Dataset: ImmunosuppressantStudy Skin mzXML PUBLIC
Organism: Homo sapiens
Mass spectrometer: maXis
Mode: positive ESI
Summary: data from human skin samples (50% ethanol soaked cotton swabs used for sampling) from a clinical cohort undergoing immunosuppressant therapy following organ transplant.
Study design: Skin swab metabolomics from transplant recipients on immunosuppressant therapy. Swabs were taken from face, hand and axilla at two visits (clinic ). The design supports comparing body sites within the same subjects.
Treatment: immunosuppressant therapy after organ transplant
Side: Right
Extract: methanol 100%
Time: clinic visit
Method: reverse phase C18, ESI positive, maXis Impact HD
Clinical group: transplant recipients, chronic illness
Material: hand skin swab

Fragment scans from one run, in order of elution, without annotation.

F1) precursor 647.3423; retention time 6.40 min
x = { 93.0896,123.0830,125.0949,133.0720,142.9382,191.1070,219.1387,239.0907,281.1885,287.1707,333.1618,470.3090,527.3884,647.3405 };
y = { 2,2,2,5,2,3,2,2,2,3,3,3,6,100 };

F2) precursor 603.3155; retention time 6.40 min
x = { 97.1073,125.0969,189.1125,227.1311,245.1342,252.1389,288.1947,319.1994,347.2240,368.2773,483.3685,523.3561,601.3151,603.3145 };
y = { 5,7,6,6,5,5,5,5,6,5,6,6,5,100 };

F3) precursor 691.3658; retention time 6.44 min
x = { 97.0642,123.0798,155.1096,171.1021,173.0940,227.1273,236.1573,403.2636,407.3329,571.4166,572.4236,591.4393,689.3793,691.3665 };
y = { 3,4,3,3,3,4,2,3,3,6,3,4,4,100 };

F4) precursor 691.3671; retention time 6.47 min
x = { 121.1012,133.0963,141.0921,184.0763,189.1133,227.1262,387.2422,449.3046,451.3059,488.3109,571.4275,687.4583,689.4331,691.3676 };
y = { 4,3,4,3,4,5,3,4,4,3,6,3,3,100 };

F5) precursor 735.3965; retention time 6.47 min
x = { 133.0864,189.1106,223.1339,227.1295,307.1953,325.2268,427.2820,633.4504,634.4579,635.4688,636.4628,733.4495,733.5428,735.3936 };
y = { 9,7,6,12,4,5,5,8,8,5,5,6,5,100 };

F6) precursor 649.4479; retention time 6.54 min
x = { 227.1281,433.2848,527.3887,647.3413,649.4498 };
y = { 4,4,4,100,86 };

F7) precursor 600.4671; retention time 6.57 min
x = { 99.0935,101.0498,133.0850,142.9383,155.0691,177.1125,177.1629,184.0716,189.1091,227.1301,259.1605,261.1552,397.2237,415.2298 };
y = { 63,68,98,66,59,59,100,61,64,83,63,76,73,90 };

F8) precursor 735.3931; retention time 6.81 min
x = { 165.0927,193.1247,355.2068,425.2149,433.2584,577.3320,591.2772,634.4602,635.4581,636.4663,639.3072,733.4286,733.4825,735.3933 };
y = { 4,5,4,4,4,4,4,8,4,5,4,5,4,100 };

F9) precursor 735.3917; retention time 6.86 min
x = { 135.0828,179.1059,184.0708,205.1199,227.1298,561.3348,616.4526,633.4501,634.4481,635.4609,732.4354,733.3577,733.4581,735.3937 };
y = { 3,3,3,3,4,2,2,5,6,4,4,3,5,100 };

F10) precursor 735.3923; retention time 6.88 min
x = { 97.1013,143.1072,213.1266,227.1294,365.2627,391.2111,405.3091,453.3450,461.2787,633.4537,634.4547,732.4290,733.4307,735.3911 };
y = { 4,3,5,4,3,4,4,5,4,4,8,4,6,100 };

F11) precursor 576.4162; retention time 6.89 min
x = { 91.0543,123.1183,125.0771,163.1485,218.1255,245.1325,261.1516,272.1588,287.1469,449.3738,526.3444,572.1372,573.3737,576.4148 };
y = { 3,4,3,3,3,3,3,3,3,3,3,4,3,100 };

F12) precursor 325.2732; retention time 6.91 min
x = { 85.1007,184.2067,186.2220,187.2269 };
y = { 5,9,100,7 };

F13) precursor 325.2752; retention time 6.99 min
x = { 184.2066,186.2212,187.2223 };
y = { 5,100,9 };

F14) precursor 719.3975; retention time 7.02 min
x = { 133.0895,184.0702,227.1287,303.1587,369.2261,397.2209,423.2070,531.3555,533.3101,579.3345,716.4418,717.4411,717.4840,719.3964 };
y = { 6,6,10,6,7,7,7,6,7,7,6,10,10,100 };

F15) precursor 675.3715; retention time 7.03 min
x = { 107.0866,133.0859,139.0792,149.0968,159.1169,163.1132,189.1132,191.1116,245.1421,251.1637,331.2156,349.2423,673.4316,675.3708 };
y = { 7,7,6,9,7,6,8,6,7,6,6,7,12,100 };

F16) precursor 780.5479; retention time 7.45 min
x = { 123.0875,133.0836,139.1120,149.0911,193.1256,275.2051,335.2442,417.2767,451.2225,475.3302,521.3770,777.4805,778.4833,780.5512 };
y = { 12,9,11,10,12,12,9,9,9,11,9,17,10,100 };

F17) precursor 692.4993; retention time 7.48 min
x = { 133.0865,135.1169,149.1005,177.1116,189.1093,227.1266,263.1225,363.2129,397.2284,531.3576,612.5110,689.4203,689.4587,692.5014 };
y = { 5,4,4,3,3,5,3,3,3,4,4,4,4,100 };

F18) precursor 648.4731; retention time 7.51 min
x = { 109.1001,115.0815,133.0965,159.0040,184.0745,203.1058,233.1163,234.1025,247.1780,319.1894,371.1806,426.3440,646.4515,648.4727 };
y = { 4,3,4,2,6,2,3,2,3,3,3,3,3,100 };

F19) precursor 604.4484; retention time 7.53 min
x = { 99.0461,167.1462,173.0574,184.1056,189.1151,193.1222,203.1823,214.1764,228.1353,283.1722,397.2195,401.3107,573.3993,604.4483 };
y = { 2,2,2,2,2,2,2,2,3,2,3,3,2,100 };

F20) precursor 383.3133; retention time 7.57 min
x = { 93.0684,97.0662,97.0995,99.0322,106.0735,123.1115,144.0955,155.1007,183.0587,211.0462,214.2503,305.1546,327.3022,383.3128 };
y = { 9,9,8,11,9,8,10,8,9,8,8,9,8,100 };

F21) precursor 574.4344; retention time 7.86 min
x = { 103.0536,111.0761,175.1068,239.2429,249.1083,267.1551,279.1516,311.2937,313.2703,321.1700,470.3395,501.3942,543.3810,574.4367 };
y = { 8,9,10,12,13,12,9,10,9,9,9,11,17,100 };

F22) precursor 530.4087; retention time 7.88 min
x = { 121.1024,139.1098,149.0907,150.1042,203.1274,227.1281,241.1391,245.1422,313.2675,327.2891,457.3511,498.3800,499.3638,530.4088 };
y = { 7,11,8,6,15,9,9,7,15,12,9,6,25,100 };

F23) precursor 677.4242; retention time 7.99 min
x = { 151.0753,157.0878,189.1127,191.1842,207.1057,227.1294,281.1320,401.2162,423.1972,469.3514,491.3375,505.3356,639.4434,675.4664 };
y = { 53,57,77,63,53,100,51,96,53,69,55,55,55,66 };

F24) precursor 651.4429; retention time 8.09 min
x = { 123.0829,175.0995,197.0772,211.0942,283.2569,338.1587,387.2411,395.2103,396.2053,427.3515,477.3527,635.4052,649.4327,651.4436 };
y = { 14,13,11,18,11,10,10,13,13,14,12,10,47,100 };

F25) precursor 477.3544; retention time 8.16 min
x = { 95.0480,97.0653,109.1037,129.0619,139.0792,155.0809,184.8954,195.0642,223.1363,390.2732,401.3306,419.2760,421.2151,477.3559 };
y = { 10,8,8,10,16,9,10,9,9,10,9,9,8,100 };

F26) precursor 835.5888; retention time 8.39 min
x = { 161.1312,173.0771,175.0947,193.1190,227.1283,255.2362,283.2622,315.1631,353.2312,398.2033,505.3596,831.5474,833.5806,835.5857 };
y = { 9,8,8,10,11,8,11,8,8,8,8,11,27,100 };

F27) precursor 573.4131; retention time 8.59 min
x = { 227.1291,281.2506,317.1730,318.1754,319.1843,573.4120 };
y = { 4,4,100,20,6,21 };

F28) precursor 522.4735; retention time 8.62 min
x = { 85.1022,99.1175,113.1325,117.0927,125.1328,147.1171,159.1129,163.0804,167.1092,197.2301,296.1532,313.3111,314.3197,485.3322 };
y = { 90,44,57,53,59,46,56,44,61,63,46,100,42,41 };

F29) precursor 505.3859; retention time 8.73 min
x = { 93.0704,121.0635,122.0933,151.1067,181.0803,188.1540,255.2328,285.1300,295.1909,295.8962,343.2546,502.3336,503.2924,505.3864 };
y = { 4,3,4,3,7,4,4,4,4,3,4,4,7,100 };

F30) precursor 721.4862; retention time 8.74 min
x = { 211.0946,233.1726,239.1279,389.2483,447.2911,465.2463,466.2441,467.8054,505.3470,533.3768,534.3860,718.4995,719.4954,721.4871 };
y = { 8,6,10,6,6,7,10,7,13,10,6,11,20,100 };

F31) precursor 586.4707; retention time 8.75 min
x = { 97.0643,105.0703,121.1006,123.1183,157.1012,175.1456,213.1694,301.1414,305.1762,331.1782,395.3690,396.3640,413.3804,586.4725 };
y = { 10,8,9,8,8,8,9,13,18,9,12,12,8,100 };

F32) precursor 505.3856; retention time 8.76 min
x = { 109.0580,135.0853,179.1008,189.0043,207.0703,224.1554,255.2377,345.1884,361.2948,472.2293,503.2874,503.3579,503.4070,505.3853 };
y = { 8,8,9,8,8,9,8,7,8,9,14,11,15,100 };

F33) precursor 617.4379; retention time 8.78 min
x = { 173.0960,193.1247,239.2397,267.1199,295.1587,311.2990,331.1535,333.1662,334.1689,335.1853,363.2126,409.3454,615.4225,617.4382 };
y = { 3,3,3,3,3,3,5,13,6,5,6,4,5,100 };

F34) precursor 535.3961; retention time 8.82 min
x = { 95.0849,181.0836,230.2486,262.2509,279.1534,281.2921,282.2779,294.3221,329.2468,489.3379,532.3726,532.4095,533.3745,535.3963 };
y = { 3,3,3,3,4,3,24,3,3,4,3,4,4,100 };

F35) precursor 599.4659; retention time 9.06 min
x = { 315.1566,317.1726,318.1764,411.3621,412.3653,413.3678 };
y = { 6,66,9,100,31,6 };

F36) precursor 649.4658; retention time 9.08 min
x = { 123.0788,124.0857,135.1161,141.0916,175.1121,209.0789,333.1664,361.2316,363.2169,364.2251,411.3622,646.4735,647.4855,649.4636 };
y = { 17,21,16,15,23,26,22,14,38,14,16,43,100,73 };

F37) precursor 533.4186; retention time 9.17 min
x = { 109.0872,121.1008,125.0932,137.0963,145.1135,152.0777,197.0779,205.0861,221.0922,263.1684,407.2172,509.3437,530.9020,533.4175 };
y = { 4,5,5,4,5,4,4,4,4,7,4,4,4,100 };

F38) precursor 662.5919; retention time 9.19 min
x = { 255.2329,256.2350,269.2470,283.2638,284.2674,285.2748,347.2209,348.2198,375.2173,403.2466,404.2433,593.4501,659.4809,660.5070 };
y = { 48,15,24,100,23,6,39,12,6,15,6,6,11,11 };

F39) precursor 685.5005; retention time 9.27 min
x = { 133.0892,307.1478,309.2811,317.1713,318.1734,335.1807,399.2140,401.2307,402.2338,429.2620,431.2808,432.2805,683.4875,685.5013 };
y = { 8,8,50,15,8,8,20,100,26,12,18,8,24,49 };

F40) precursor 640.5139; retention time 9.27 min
x = { 107.0836,117.0934,119.0886,123.0816,149.0954,195.1046,275.1634,293.1738,317.1720,383.2210,387.2488,411.3641,412.3625,638.5130 };
y = { 18,16,15,15,19,17,25,23,21,20,26,100,61,18 };

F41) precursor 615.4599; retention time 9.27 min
x = { 255.2338,283.2664,301.1394,303.1561,307.1901,307.2640,317.1732,318.1743,329.2076,343.2455,612.3975,613.4465,613.4791,615.4587 };
y = { 11,10,30,9,19,11,100,35,10,9,10,20,11,43 };

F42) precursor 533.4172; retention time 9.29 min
x = { 106.0634,121.1051,149.1328,153.0936,235.0818,235.1489,247.1702,263.1621,264.1668,269.1457,281.1057,531.4722,531.5491,533.4128 };
y = { 6,6,6,7,7,7,6,100,14,6,7,8,6,30 };

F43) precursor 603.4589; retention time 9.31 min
x = { 291.1596,317.1745,319.1900,347.2195,348.2229,603.4578 };
y = { 4,5,12,100,21,17 };

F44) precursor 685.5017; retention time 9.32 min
x = { 149.0950,281.2449,309.2809,317.1758,347.2168,363.2534,399.2113,401.2309,402.2341,403.2411,429.2632,431.2738,683.4826,685.4985 };
y = { 6,10,9,4,4,4,5,100,29,8,5,6,10,43 };

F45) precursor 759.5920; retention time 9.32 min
x = { 117.0900,186.1252,227.1308,233.1740,335.3031,389.2527,431.2766,447.2908,563.3846,756.5284,756.5384,757.0275,757.5553,759.5942 };
y = { 6,2,3,4,3,2,4,3,4,3,4,3,11,100 };

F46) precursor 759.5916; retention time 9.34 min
x = { 117.0924,157.1222,175.1326,233.1740,389.2485,447.2833,449.2845,505.3351,563.3763,621.4174,737.4989,756.5236,757.5565,759.5948 };
y = { 3,3,7,3,4,3,2,5,3,3,3,5,9,100 };

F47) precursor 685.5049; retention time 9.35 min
x = { 281.2462,317.1701,401.2310,402.2349,403.2420,683.4819,683.5411,685.5025 };
y = { 13,5,100,28,5,6,5,48 };

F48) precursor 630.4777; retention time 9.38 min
x = { 317.1735,318.1764,319.1760,345.2031,347.2204,375.2473,630.4791 };
y = { 100,19,6,7,15,6,10 };

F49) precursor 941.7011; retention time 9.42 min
x = { 227.1984,241.2140,255.2314,335.2178,433.2603,435.2835,601.4459,629.4769,630.4806,631.4708,685.4677,686.4667,939.6868,941.7032 };
y = { 3,2,8,9,3,3,2,7,3,3,6,3,7,100 };

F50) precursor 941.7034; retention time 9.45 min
x = { 117.0909,153.0893,227.2015,293.1798,317.1822,335.2199,336.2232,433.2538,541.4205,629.4697,630.4825,685.4648,939.6797,941.7043 };
y = { 3,4,3,3,2,9,3,4,3,11,3,4,6,100 };

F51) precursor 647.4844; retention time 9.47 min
x = { 233.0754,281.2491,282.2457,309.2749,317.2100,333.2057,361.2331,362.2364,363.2183,364.2153,644.4810,645.4624,645.5007,647.4814 };
y = { 13,13,10,27,7,8,83,20,9,7,8,24,36,100 };

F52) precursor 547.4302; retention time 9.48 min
x = { 263.1621,264.1664,547.4326 };
y = { 100,13,23 };

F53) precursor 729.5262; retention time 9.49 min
x = { 109.0653,124.0868,305.2473,415.2116,417.2238,445.2563,447.2682,471.3080,725.5898,726.5958,727.5131,727.5321,727.5919,729.5266 };
y = { 9,13,12,13,29,12,12,10,9,28,19,18,19,100 };

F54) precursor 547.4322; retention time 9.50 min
x = { 263.1616,264.1646,547.4318 };
y = { 100,16,18 };

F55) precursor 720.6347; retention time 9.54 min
x = { 107.0900,131.0338,183.1032,249.1486,255.2329,256.2380,269.2485,283.2634,284.2679,297.2858,359.2242,433.2957,717.5460,718.5472 };
y = { 5,5,5,6,42,7,21,100,21,6,5,8,17,9 };

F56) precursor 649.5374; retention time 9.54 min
x = { 101.0716,147.0174,173.1208,283.2652,361.2328,362.2346,363.2144,391.2496,393.2173,646.5117,647.4214,647.4877,647.7534,649.5381 };
y = { 5,5,5,6,8,6,15,5,6,13,7,66,6,100 };

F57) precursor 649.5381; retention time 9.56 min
x = { 109.1041,147.1190,249.1583,281.2474,283.2659,361.2361,362.2418,363.2151,364.2167,391.2428,646.5092,647.4876,647.7632,649.5362 };
y = { 4,5,5,5,4,8,8,18,4,6,9,66,5,100 };

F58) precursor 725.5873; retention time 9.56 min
x = { 101.0715,123.0788,133.0988,139.0775,141.0916,151.1109,241.2173,261.1503,279.1232,378.2348,385.2338,401.2311,723.5651,725.5912 };
y = { 10,14,8,9,9,18,9,10,8,9,12,15,18,100 };

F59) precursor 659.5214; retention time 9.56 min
x = { 261.1821,263.1639,309.2808,317.1753,319.1900,345.2060,347.2214,348.2248,363.2213,373.2427,403.2425,656.5532,657.5059,659.5231 };
y = { 6,6,16,5,12,14,100,16,6,8,11,6,29,39 };

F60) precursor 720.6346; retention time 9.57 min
x = { 119.0836,177.0960,217.1203,241.2146,255.2343,256.2355,269.2478,283.2637,284.2660,297.2825,359.2301,377.2305,717.5476,718.5351 };
y = { 13,11,11,30,73,15,32,100,22,11,11,20,35,43 };

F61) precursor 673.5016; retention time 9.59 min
x = { 151.1133,255.2317,283.2625,333.1672,334.1711,345.2060,359.2183,361.2000,361.2331,386.2366,389.2288,671.4946,671.5023,673.5027 };
y = { 8,9,20,49,18,9,9,10,28,12,15,19,22,100 };

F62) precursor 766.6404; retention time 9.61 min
x = { 227.2003,241.2149,255.2321,256.2342,283.2645,427.2810,445.2951,483.2705,485.2916,763.5728,764.1931,764.5275,764.8602,766.6360 };
y = { 31,11,100,19,7,6,8,9,12,9,9,26,11,7 };

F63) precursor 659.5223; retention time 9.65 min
x = { 109.1019,309.2796,315.1525,317.1738,319.1875,345.2054,347.2186,348.2255,349.2294,361.2333,363.2088,373.2376,657.4990,659.5148 };
y = { 7,16,6,19,16,7,100,25,8,14,6,9,38,19 };

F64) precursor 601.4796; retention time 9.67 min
x = { 253.2166,261.1467,262.1504,263.1615,264.1669,265.1703,289.1767,309.2775,310.2808,343.2291,345.2082,347.2190,417.3339,601.4757 };
y = { 6,84,18,100,10,6,6,16,9,8,12,5,5,29 };

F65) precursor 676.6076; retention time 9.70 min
x = { 177.1123,227.2008,255.2313,256.2378,269.2468,283.2632,284.2688,297.2734,333.1683,361.2328,363.2127,364.2178,673.5032,674.5032 };
y = { 6,18,100,15,12,37,12,6,7,6,18,6,24,22 };

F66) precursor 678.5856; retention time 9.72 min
x = { 227.2015,255.2314,256.2339,283.2634,363.2133,675.5139,676.5175 };
y = { 14,100,20,20,7,9,7 };

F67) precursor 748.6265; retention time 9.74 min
x = { 121.1034,219.2107,253.2144,267.2311,281.2461,282.2487,745.5552,746.5621 };
y = { 4,7,16,21,100,23,8,5 };

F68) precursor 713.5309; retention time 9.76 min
x = { 151.1101,159.1172,167.1051,399.2087,401.2289,402.2313,403.2343,429.2578,431.2752,432.2847,709.5698,710.5574,711.5217,713.5313 };
y = { 13,8,10,9,100,34,11,13,40,16,8,16,18,70 };

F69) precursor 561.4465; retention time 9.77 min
x = { 93.0702,109.0640,123.0402,123.1228,125.0750,137.1342,159.1142,263.1610,264.1653,265.1683,282.3517,311.1599,559.3784,561.4469 };
y = { 5,4,4,5,4,5,5,100,22,7,4,4,7,30 };

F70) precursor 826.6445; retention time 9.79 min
x = { 193.1188,207.1443,227.2000,241.2174,255.2316,256.2333,269.2460,270.2525,283.2638,303.1231,822.6210,824.6278,824.6406,824.6821 };
y = { 9,11,34,10,100,32,43,13,21,10,11,14,14,19 };

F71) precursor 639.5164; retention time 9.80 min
x = { 225.1094,227.1980,229.2075,233.0745,255.2298,256.2360,283.2621,284.2661,311.2971,327.1874,347.2096,347.2161,637.5364,639.5171 };
y = { 2,2,1,2,4,3,4,2,2,2,2,2,13,100 };

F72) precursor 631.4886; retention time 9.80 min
x = { 227.2016,255.2322,256.2361,283.2643,319.1897,345.2098,345.2460,347.2191,348.2224,629.4749,631.4895 };
y = { 10,43,9,12,4,4,5,100,21,5,24 };

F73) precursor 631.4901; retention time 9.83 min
x = { 255.2328,269.2467,283.2626,293.1736,319.1881,347.2192,348.2231,629.4700,631.4907 };
y = { 23,4,19,4,10,100,18,6,19 };

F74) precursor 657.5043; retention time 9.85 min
x = { 253.2175,281.2457,317.1728,318.1761,319.1832,347.2202,373.2348,655.5005,657.5057 };
y = { 4,20,100,20,5,10,4,4,23 };

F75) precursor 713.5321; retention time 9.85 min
x = { 317.1725,399.2142,401.2299,402.2341,403.2411,429.2576,431.2740,710.5663,711.5283,713.5310 };
y = { 5,6,100,21,8,9,21,6,6,55 };

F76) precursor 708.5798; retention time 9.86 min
x = { 141.0905,151.1108,153.0904,205.1226,223.1349,233.1526,267.1617,345.2407,361.2350,401.2340,705.5480,706.4781,706.8146,708.5803 };
y = { 37,50,36,38,39,34,32,43,37,38,37,42,38,100 };

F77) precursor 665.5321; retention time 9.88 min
x = { 119.0928,149.0997,151.1118,222.1622,235.0968,239.1391,261.0944,281.2463,282.2501,283.2616,341.1692,662.5048,663.5556,665.5318 };
y = { 2,3,2,2,2,2,2,4,5,3,2,4,12,100 };

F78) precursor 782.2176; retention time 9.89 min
x = { 115.0742,233.1794,255.2325,269.2487,283.2632,284.2675,311.2928,389.2504,429.2841,438.2838,447.2928,505.3361,525.8539,680.4589 };
y = { 17,16,22,19,100,35,25,18,16,22,23,17,15,17 };

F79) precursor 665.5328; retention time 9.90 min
x = { 141.0905,151.1138,181.1235,183.1350,239.2218,281.2502,282.2544,283.2586,309.2766,407.2431,662.5096,663.5041,663.5573,665.5329 };
y = { 2,2,1,1,2,4,2,2,2,2,3,5,7,100 };
